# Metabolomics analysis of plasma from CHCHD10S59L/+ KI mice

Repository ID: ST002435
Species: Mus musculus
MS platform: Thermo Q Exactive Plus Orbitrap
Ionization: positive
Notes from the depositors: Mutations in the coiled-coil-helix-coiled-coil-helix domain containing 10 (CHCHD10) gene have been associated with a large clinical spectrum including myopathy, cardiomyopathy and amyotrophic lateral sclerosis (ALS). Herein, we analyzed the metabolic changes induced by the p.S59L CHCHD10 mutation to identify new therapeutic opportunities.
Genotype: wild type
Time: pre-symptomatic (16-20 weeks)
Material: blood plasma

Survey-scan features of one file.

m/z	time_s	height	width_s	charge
118.066	71	4.3e6	4	-
467.281	71	4.2e6	3	1
337.202	71	3.9e7	3	1
189.113	71	2.0e7	3	1
530.349	71	1.3e7	3	1
171.102	71	1.0e7	4	1
319.191	71	3.7e6	3	1
485.291	71	3.0e8	3	1
502.317	71	1.5e8	3	1
91.055	71	5.0e6	3	1
270.171	71	4.0e6	2	1
252.160	71	2.5e6	2	1
445.369	71	2.4e6	6	-
353.197	71	2.7e7	4	1
501.286	71	8.4e6	4	-
105.070	71	5.0e6	11	-
368.390	71	2.8e6	3	-
127.076	71	2.2e6	3	-
410.400	72	6.9e6	3	1
499.270	72	4.7e6	3	1
518.313	72	3.6e6	4	-
340.358	72	3.5e6	2	1
422.401	72	2.6e6	3	1
366.374	72	2.2e6	2	1
421.319	72	2.7e6	3	-
338.342	72	1.2e8	3	1
393.287	72	6.3e7	3	1
401.342	72	4.4e7	3	1
244.191	72	1.4e7	3	1
312.327	72	1.3e7	3	1
173.133	72	7.1e6	3	1
193.159	72	4.7e6	3	1
181.159	72	2.9e6	3	-
408.385	72	2.2e6	3	1
376.260	72	6.0e7	3	1
226.181	72	3.3e7	3	1
228.196	72	3.3e7	3	1
208.170	72	7.4e6	3	1
191.143	72	5.8e6	3	1
175.148	72	4.6e6	4	-
321.316	72	2.5e6	3	1
310.311	73	1.1e7	3	1
209.154	73	1.1e7	3	-
198.186	73	8.4e6	5	1
163.148	73	5.0e6	4	1
211.170	73	3.8e6	3	-
406.369	73	2.6e6	3	-
619.616	73	5.9e6	3	1
118.066	73	5.7e6	2	-
398.243	73	5.5e6	2	-
424.380	73	3.2e6	3	1
111.081	73	3.1e6	7	-
284.295	73	1.8e8	3	1
67.055	73	3.1e6	1	-
107.086	74	5.7e6	2	-
240.233	74	3.2e6	2	-
370.333	74	2.2e6	3	-
282.280	74	2.3e9	3	1
265.253	74	5.5e7	3	1
352.322	74	2.6e7	3	1
501.325	74	2.2e7	3	-
247.243	74	1.6e7	3	1
188.129	74	1.5e7	3	1
565.568	74	9.1e6	3	1
135.081	74	8.3e6	3	1
415.213	74	7.8e6	3	1
336.327	74	6.4e6	4	1
125.096	74	6.4e6	3	-
81.071	74	5.2e6	4	-
212.201	74	5.0e6	3	1
184.170	74	3.8e6	5	-
354.338	74	3.4e6	3	1
114.092	74	2.6e6	4	-
200.165	74	2.4e6	4	-
563.552	74	6.8e7	2	1
172.133	74	4.2e7	3	-
170.118	74	2.3e7	3	1
109.102	74	2.3e7	4	1
537.537	74	2.1e7	2	1
155.107	74	1.4e7	3	1
153.091	74	1.0e7	3	1
561.537	74	6.8e6	2	1
297.290	74	4.5e6	2	-
226.217	74	4.0e6	3	1
326.306	74	3.5e6	2	-
173.118	74	3.4e6	4	-
611.538	74	3.0e6	2	-
256.264	74	4.9e8	3	1
142.123	74	8.4e6	5	1
324.291	74	8.0e6	3	1
67.055	74	4.5e6	1	-
170.154	74	3.7e6	5	-
387.194	75	1.0e7	3	1
118.066	75	8.2e6	4	-
93.071	75	3.8e6	5	-
152.107	75	3.0e6	3	-
169.123	75	4.8e6	4	1
173.137	75	3.7e6	3	-
69.070	75	3.1e6	5	-
153.128	75	2.4e6	5	-
